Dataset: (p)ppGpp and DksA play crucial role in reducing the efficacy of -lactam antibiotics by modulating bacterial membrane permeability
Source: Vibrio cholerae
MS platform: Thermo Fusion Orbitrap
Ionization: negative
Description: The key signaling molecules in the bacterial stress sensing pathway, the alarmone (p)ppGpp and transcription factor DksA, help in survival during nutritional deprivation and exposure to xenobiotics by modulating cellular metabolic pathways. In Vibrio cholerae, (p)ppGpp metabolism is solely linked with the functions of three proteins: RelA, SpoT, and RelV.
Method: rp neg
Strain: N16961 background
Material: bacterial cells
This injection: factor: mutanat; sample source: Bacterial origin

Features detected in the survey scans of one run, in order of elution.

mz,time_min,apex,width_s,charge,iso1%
325.2388,11.10,2.0e4,12,-,-
325.2533,11.10,2.0e4,19,-,-
325.1198,11.10,1.2e4,12,-,-
323.6351,11.10,9.9e3,14,-,-
455.1422,11.10,9.7e3,10,-,-
326.7450,11.10,9.6e3,14,-,-
986.6532,11.10,7.0e3,10,-,-
343.0005,11.10,6.4e3,26,-,-
81.4215,11.10,6.1e3,7,-,-
295.1374,11.10,5.3e3,10,-,-
439.1647,11.12,6.2e3,10,-,-
411.0074,11.12,5.3e3,12,-,-
665.4404,11.15,3.3e4,35,1,36
461.1591,11.15,2.4e4,14,-,-
325.2585,11.15,2.1e4,12,-,-
810.5271,11.15,2.0e4,39,1,46
643.4344,11.15,1.6e4,44,-,-
383.1429,11.15,1.2e4,10,-,-
410.1622,11.15,1.1e4,16,-,-
421.2362,11.15,9.4e3,14,-,-
338.1882,11.15,8.7e3,17,-,-
329.0039,11.15,6.7e3,30,-,-
341.1793,11.15,5.4e3,9,-,-
759.4989,11.18,2.4e4,21,-,-
826.4841,11.18,1.1e4,25,-,-
449.0058,11.18,7.8e3,30,-,-
483.0448,11.18,6.7e3,19,-,-
133.0141,11.18,6.2e3,40,-,-
204.9894,11.18,5.6e3,12,-,-
804.4861,11.21,3.2e4,9,-,-
369.2201,11.21,2.7e4,9,-,-
325.1148,11.21,1.6e4,12,-,-
205.0294,11.21,7.9e3,17,-,-
92.0076,11.21,7.5e3,32,-,-
257.0055,11.21,7.4e3,40,-,-
381.0191,11.21,6.1e3,17,-,-
290.9877,11.21,5.9e3,24,-,-
525.0176,11.21,5.9e3,11,-,-
349.0131,11.21,5.9e3,30,-,-
145.9307,11.21,5.0e3,9,-,-
585.3292,11.24,1.0e4,11,-,-
599.0139,11.24,8.8e3,37,-,-
265.0107,11.24,6.8e3,19,-,-
351.0450,11.24,6.6e3,12,-,-
415.0211,11.24,5.9e3,53,-,-
127.0147,11.24,5.8e3,44,-,-
349.2418,11.27,2.9e4,14,-,-
435.2106,11.27,1.9e4,7,-,-
693.5178,11.27,1.6e4,21,-,-
304.9868,11.27,1.3e4,69,-,-
320.9981,11.27,1.2e4,120,-,-
401.0058,11.27,1.1e4,69,-,-
451.0386,11.27,9.7e3,62,-,-
581.0229,11.27,9.5e3,60,-,-
511.0016,11.27,7.1e3,21,-,-
396.9915,11.27,6.5e3,25,-,-
663.4243,11.27,6.4e3,18,-,-
613.0122,11.27,6.4e3,37,-,-
347.0136,11.27,6.0e3,33,-,-
365.0244,11.27,5.9e3,24,-,-
507.0074,11.27,5.8e3,20,-,-
350.9886,11.30,1.0e4,90,-,-
170.9874,11.30,1.0e4,95,-,-
705.4717,11.30,9.7e3,28,-,-
383.0150,11.30,9.0e3,90,-,-
551.0325,11.30,8.5e3,42,-,-
367.0199,11.30,8.4e3,92,-,-
651.0264,11.30,7.3e3,34,-,-
314.9882,11.30,6.8e3,79,-,-
316.9868,11.30,6.6e3,42,-,-
137.0355,11.30,6.5e3,32,-,-
463.0220,11.30,6.1e3,12,-,-
487.0007,11.30,6.0e3,28,-,-
229.1082,11.30,6.0e3,28,-,-
659.4665,11.33,2.2e4,51,-,-
796.5115,11.33,2.0e4,21,1,45
770.4210,11.33,1.6e4,12,-,-
726.4335,11.33,1.2e4,9,-,-
403.0011,11.33,1.2e4,53,-,-
749.4728,11.33,9.6e3,32,-,-
744.4363,11.33,9.1e3,16,-,-
465.3047,11.33,8.6e3,25,-,-
238.9950,11.33,8.3e3,102,-,-
447.0076,11.33,7.9e3,60,-,-
287.0125,11.33,7.8e3,79,-,-
379.0010,11.33,7.6e3,25,-,-
595.0225,11.33,6.8e3,16,-,-
563.0327,11.33,6.7e3,54,-,-
529.0111,11.33,6.7e3,32,-,-
317.0035,11.33,6.6e3,23,-,-
579.0080,11.33,5.7e3,11,-,-
508.9856,11.33,5.4e3,12,-,-
325.0099,11.33,5.1e3,17,-,-
553.0113,11.33,5.0e3,18,-,-
676.4565,11.36,2.4e4,11,-,-
674.4761,11.36,2.2e4,20,1,38
822.4526,11.36,1.6e4,28,1,48
159.0074,11.36,1.5e4,117,-,-
338.9885,11.36,1.2e4,72,-,-
385.0104,11.36,1.2e4,48,-,-
505.3326,11.36,1.1e4,19,-,-
433.0116,11.36,1.0e4,67,-,-
637.0106,11.36,9.7e3,65,-,-
256.9856,11.36,9.1e3,104,-,-
337.0094,11.36,8.8e3,95,-,-
732.5184,11.36,8.6e3,11,-,-
207.0050,11.36,8.6e3,86,-,-
289.0082,11.36,8.2e3,95,-,-
99.0086,11.36,7.7e3,65,-,-
267.0063,11.36,7.2e3,61,-,-
633.0357,11.36,6.8e3,63,-,-
421.0111,11.36,5.7e3,23,-,-
375.0063,11.36,5.4e3,40,-,-
398.9896,11.36,5.0e3,21,-,-
94.9948,11.39,1.3e4,115,-,-
236.9993,11.39,1.1e4,95,-,-
306.9986,11.39,9.0e3,58,-,-
148.9187,11.39,7.6e3,48,-,-
365.0041,11.39,7.4e3,90,-,-
481.0294,11.39,7.0e3,23,-,-
655.0014,11.39,6.9e3,21,-,-
432.9919,11.39,6.7e3,28,-,-
712.4930,11.39,6.7e3,16,-,-
295.0015,11.39,6.7e3,33,-,-
786.4034,11.39,6.1e3,20,-,-
701.4963,11.39,5.9e3,23,-,-
218.9886,11.42,1.3e4,26,-,-
335.0137,11.42,1.1e4,94,-,-
501.0357,11.42,9.5e3,63,-,-
288.9919,11.42,9.2e3,110,-,-
464.9981,11.42,8.0e3,47,-,-
497.0239,11.42,8.0e3,12,-,-
429.0168,11.42,7.1e3,28,-,-
354.2191,11.42,7.0e3,16,-,-
533.0416,11.42,6.9e3,23,-,-
157.0505,11.42,6.8e3,54,-,-
436.9865,11.42,6.2e3,34,-,-
535.0212,11.42,4.8e3,14,-,-
832.5352,11.45,1.1e4,14,-,-
279.0071,11.45,1.0e4,42,-,-
319.0387,11.45,8.5e3,63,-,-
136.8915,11.45,8.4e3,44,-,-
253.0106,11.45,8.0e3,90,-,-
579.0274,11.45,7.5e3,23,-,-
406.9957,11.45,7.5e3,21,-,-
188.9980,11.45,7.3e3,79,-,-
205.0094,11.45,5.9e3,34,-,-
439.2834,11.48,3.5e4,7,-,-
704.4880,11.48,2.9e4,21,1,48
337.0294,11.48,1.5e4,110,-,-
387.0262,11.48,1.5e4,119,-,-
353.0043,11.48,1.4e4,117,-,-
500.9992,11.48,9.4e3,62,-,-
344.9792,11.48,9.3e3,81,-,-
744.4823,11.48,9.1e3,11,-,-
417.0168,11.48,8.8e3,86,-,-
354.9835,11.48,8.7e3,90,-,-
437.0037,11.48,7.9e3,30,-,-
143.0712,11.48,7.7e3,58,-,-
389.0052,11.48,7.5e3,90,-,-
550.9957,11.48,7.0e3,16,-,-
583.0023,11.48,6.8e3,20,-,-
545.0243,11.48,5.9e3,53,-,-
218.9885,11.51,1.2e4,7,-,-
252.9906,11.51,8.5e3,94,-,-
231.0060,11.51,7.0e3,41,-,-
324.9934,11.51,6.7e3,14,-,-
394.9948,11.51,6.2e3,28,-,-
161.0454,11.51,6.0e3,16,-,-
816.4351,11.51,5.6e3,18,-,-
187.9418,11.54,2.2e4,37,-,-
173.9261,11.54,1.9e4,33,-,-
129.9362,11.54,1.9e4,34,-,-
475.1750,11.54,1.5e4,18,-,-
191.0137,11.54,1.4e4,95,-,-
300.9921,11.54,1.2e4,79,-,-
118.9267,11.54,1.1e4,66,-,-
770.4955,11.54,8.8e3,16,-,-
397.0105,11.54,8.6e3,51,-,-
221.0044,11.54,6.7e3,37,-,-
469.0107,11.54,5.7e3,21,-,-
273.0169,11.57,3.0e4,119,-,-
760.5220,11.57,2.1e4,44,-,-
303.2001,11.57,2.0e4,14,-,-
796.4366,11.57,1.4e4,19,-,-
233.0044,11.57,9.7e3,50,-,-
723.4574,11.57,9.2e3,9,-,-
673.4819,11.57,8.5e3,41,-,-
736.4858,11.57,7.6e3,23,-,-
533.0052,11.57,7.4e3,20,-,-
265.0107,11.57,7.4e3,14,-,-
285.0169,11.57,7.1e3,32,-,-
479.0140,11.57,6.8e3,30,-,-
730.5034,11.60,3.7e4,18,1,53
218.9886,11.60,1.3e4,14,-,-
251.0927,11.60,1.3e4,65,-,-
250.9950,11.60,1.3e4,113,-,-
424.1778,11.60,1.1e4,12,-,-
190.9937,11.60,1.0e4,106,-,-
232.9319,11.60,1.0e4,60,-,-
465.0178,11.60,9.2e3,97,-,-
531.0263,11.60,9.2e3,30,-,-
269.0057,11.60,8.7e3,69,-,-
211.0000,11.60,8.2e3,32,-,-
317.0231,11.60,7.5e3,56,-,-
388.9856,11.60,7.1e3,58,-,-
426.9824,11.60,6.8e3,21,-,-
183.0074,11.60,6.4e3,25,-,-
353.2157,11.63,2.8e4,50,-,-
733.5033,11.63,2.4e4,41,1,41
134.8945,11.63,2.2e4,74,-,-
114.9339,11.63,2.0e4,60,-,-
133.9234,11.63,1.7e4,44,-,-
286.9964,11.63,1.6e4,72,-,-
245.0017,11.63,1.6e4,76,-,-
102.9318,11.63,1.4e4,39,-,-
255.0263,11.63,1.3e4,97,-,-
702.4729,11.63,1.1e4,16,-,-
420.9919,11.63,9.5e3,83,-,-
449.0231,11.63,8.8e3,63,-,-
469.1583,11.63,8.5e3,18,-,-
287.0326,11.63,7.7e3,83,-,-
145.9235,11.63,7.4e3,21,-,-
90.9946,11.63,7.3e3,35,-,-
615.0082,11.63,7.2e3,12,-,-
789.4838,11.63,7.1e3,37,-,-
499.0030,11.63,7.0e3,30,-,-
449.0058,11.63,6.3e3,12,-,-
253.2174,11.66,2.9e4,7,-,-
128.9496,11.66,2.3e4,62,-,-
98.9390,11.66,2.3e4,58,-,-
117.9189,11.66,2.1e4,53,-,-
223.0200,11.66,1.9e4,46,-,-
815.5066,11.66,1.9e4,41,1,44
730.5401,11.66,1.8e4,29,1,58
775.5401,11.66,1.7e4,48,-,-
735.4823,11.66,1.6e4,28,-,-
132.9424,11.66,1.5e4,48,-,-
368.9995,11.66,1.4e4,53,-,-
162.9987,11.66,1.4e4,74,-,-
319.0027,11.66,1.2e4,71,-,-
268.9857,11.66,1.2e4,113,-,-
271.0012,11.66,1.1e4,102,-,-
369.0356,11.66,1.1e4,83,-,-
262.9923,11.66,1.1e4,57,-,-
761.4980,11.66,9.8e3,37,-,-
387.1147,11.66,9.4e3,73,-,-
499.0201,11.66,8.7e3,60,-,-
186.9987,11.66,7.8e3,70,-,-
152.9968,11.66,7.2e3,72,-,-
447.0274,11.66,6.3e3,60,-,-
144.9917,11.69,3.8e4,106,-,-
429.1952,11.69,3.7e4,7,-,-
113.9261,11.69,3.5e4,46,-,-
367.2314,11.69,2.3e4,16,-,-
82.9540,11.69,2.1e4,44,-,-
305.0232,11.69,2.0e4,65,-,-
272.9806,11.69,1.1e4,70,-,-
173.0030,11.69,7.7e3,95,-,-
174.9987,11.69,7.5e3,69,-,-
242.9863,11.69,7.1e3,25,-,-
269.0020,11.69,7.1e3,14,-,-
159.9792,11.72,2.7e4,53,-,-
146.9232,11.72,2.0e4,74,-,-
192.9894,11.72,1.7e4,120,-,-
852.4992,11.72,1.6e4,23,1,50
351.0091,11.72,1.4e4,67,-,-
212.9956,11.72,1.2e4,85,-,-
127.0011,11.72,1.2e4,64,-,-
855.4623,11.72,1.2e4,39,-,-
222.9836,11.72,1.1e4,53,-,-
253.1447,11.72,9.9e3,54,-,-
272.9591,11.72,9.6e3,30,-,-
204.9930,11.72,9.3e3,46,-,-
380.1596,11.72,8.3e3,14,-,-
230.9862,11.72,8.0e3,78,-,-
382.9949,11.72,7.9e3,9,-,-
828.4885,11.72,7.8e3,13,-,-
128.9967,11.72,7.8e3,86,-,-
567.0074,11.72,7.7e3,60,-,-
146.9873,11.72,7.6e3,28,-,-
463.0020,11.72,7.5e3,67,-,-
841.5220,11.72,6.0e3,18,-,-
713.4378,11.72,5.8e3,14,-,-
254.9899,11.75,1.5e4,50,-,-
336.9936,11.75,1.2e4,48,-,-
200.9981,11.75,1.2e4,67,-,-
224.9957,11.75,1.1e4,94,-,-
284.9969,11.75,1.0e4,95,-,-
613.0122,11.75,6.9e3,14,-,-
599.0138,11.75,6.2e3,16,-,-
215.0329,11.75,5.6e3,14,-,-
224.9991,11.75,5.4e3,42,-,-
850.4832,11.78,2.6e4,18,1,44
912.4541,11.78,2.2e4,16,1,41
139.0763,11.78,1.2e4,83,-,-
386.9900,11.78,9.6e3,99,-,-
419.0324,11.78,9.6e3,90,-,-
301.0120,11.78,9.3e3,44,-,-
150.9987,11.78,8.3e3,99,-,-
779.5201,11.78,8.1e3,14,-,-
693.4727,11.81,2.4e4,23,1,38
777.5042,11.81,1.9e4,18,1,53
180.9893,11.81,1.9e4,154,-,-
772.4674,11.81,1.8e4,18,1,45
118.9924,11.81,1.2e4,55,-,-
228.9636,11.81,1.1e4,64,-,-
914.4694,11.81,1.0e4,11,-,-
797.4387,11.81,9.6e3,43,-,-
308.9072,11.81,8.9e3,21,-,-
142.9924,11.81,7.6e3,70,-,-
447.1439,11.81,6.2e3,16,-,-
178.9490,11.84,3.8e4,34,-,-
148.9496,11.84,1.7e4,48,-,-
294.9824,11.84,1.5e4,99,-,-
849.4450,11.84,1.4e4,21,-,-
469.2843,11.84,1.4e4,11,-,-
216.9372,11.84,1.3e4,44,-,-
441.1268,11.84,1.2e4,18,-,-
800.4575,11.84,1.1e4,52,-,-
455.1424,11.84,1.0e4,16,-,-
114.9896,11.84,9.6e3,36,-,-
212.9792,11.84,9.3e3,95,-,-
322.8870,11.84,8.1e3,30,-,-
373.9051,11.84,8.0e3,18,-,-
840.4546,11.84,5.8e3,12,-,-
176.8259,11.87,2.7e4,11,-,-
434.8721,11.87,2.4e4,18,-,-
662.4783,11.87,2.1e4,21,-,-
164.8361,11.87,2.1e4,18,-,-
218.9824,11.87,1.7e4,30,-,-
328.8808,11.87,1.7e4,23,-,-
278.9078,11.87,1.2e4,23,-,-
320.8866,11.87,1.1e4,39,-,-
260.9023,11.87,1.0e4,27,-,-
418.8946,11.87,9.9e3,16,-,-
486.8820,11.87,9.6e3,20,-,-
172.8678,11.87,9.5e3,25,-,-
396.1464,11.87,9.2e3,16,-,-
554.8696,11.87,9.2e3,21,-,-
785.4588,11.87,9.1e3,28,-,-
154.8984,11.87,8.9e3,23,-,-
799.4866,11.87,8.5e3,14,-,-
201.8893,11.87,8.4e3,14,-,-
311.8757,11.87,8.2e3,16,-,-
243.8901,11.87,7.8e3,12,-,-
126.8809,11.87,7.6e3,18,-,-
410.1621,11.87,7.5e3,12,-,-
84.9510,11.87,7.0e3,25,-,-
145.9235,11.87,6.9e3,20,-,-
138.8691,11.89,2.6e4,18,-,-
112.9987,11.89,2.1e4,9,-,-
170.8708,11.89,1.9e4,20,-,-
570.8474,11.92,3.4e4,18,-,-
502.8599,11.92,2.9e4,20,-,-
294.8854,11.92,2.8e4,20,-,-
638.8344,11.92,2.6e4,20,-,-
181.9174,11.92,2.6e4,32,-,-
457.8794,11.92,2.6e4,27,-,-
182.8608,11.92,2.1e4,18,-,-
234.9119,11.92,2.0e4,27,-,-
305.9268,11.92,1.8e4,21,-,-
871.4748,11.92,1.7e4,27,1,53
190.8908,11.92,1.6e4,30,-,-
873.4907,11.92,1.5e4,23,-,-
146.9009,11.92,1.1e4,23,-,-
290.9342,11.92,1.1e4,16,-,-
144.9039,11.92,1.1e4,25,-,-
183.9145,11.92,1.1e4,25,-,-
235.8583,11.92,1.0e4,16,-,-
825.4695,11.92,1.0e4,27,-,-
388.8745,11.92,9.8e3,34,-,-
246.9366,11.92,9.6e3,23,-,-
119.9074,11.92,9.3e3,21,-,-
296.8824,11.92,9.3e3,21,-,-
136.9322,11.92,8.8e3,30,-,-
560.8184,11.92,8.7e3,14,-,-
587.8373,11.92,7.9e3,18,-,-
346.8952,11.92,7.4e3,14,-,-
432.8572,11.92,7.3e3,27,-,-
208.9365,11.95,3.0e4,34,-,-
389.8920,11.95,2.8e4,23,-,-
182.8588,11.95,2.8e4,20,-,-
356.9241,11.95,2.5e4,30,-,-
799.4540,11.95,2.2e4,28,-,-
430.8604,11.95,2.2e4,20,-,-
138.8708,11.95,2.1e4,20,-,-
176.9603,11.95,2.0e4,34,-,-
199.8489,11.95,1.9e4,16,-,-
243.9562,11.95,1.9e4,55,-,-
188.8939,11.95,1.9e4,28,-,-
266.9103,11.95,1.9e4,35,-,-
321.2107,11.95,1.7e4,16,-,-
140.8678,11.95,1.6e4,9,-,-
110.9428,11.95,1.6e4,27,-,-
184.8578,11.95,1.5e4,20,-,-
233.8611,11.95,1.3e4,18,-,-
545.2291,11.95,1.3e4,28,-,-
249.9051,11.95,1.3e4,27,-,-
396.8682,11.95,1.2e4,23,-,-
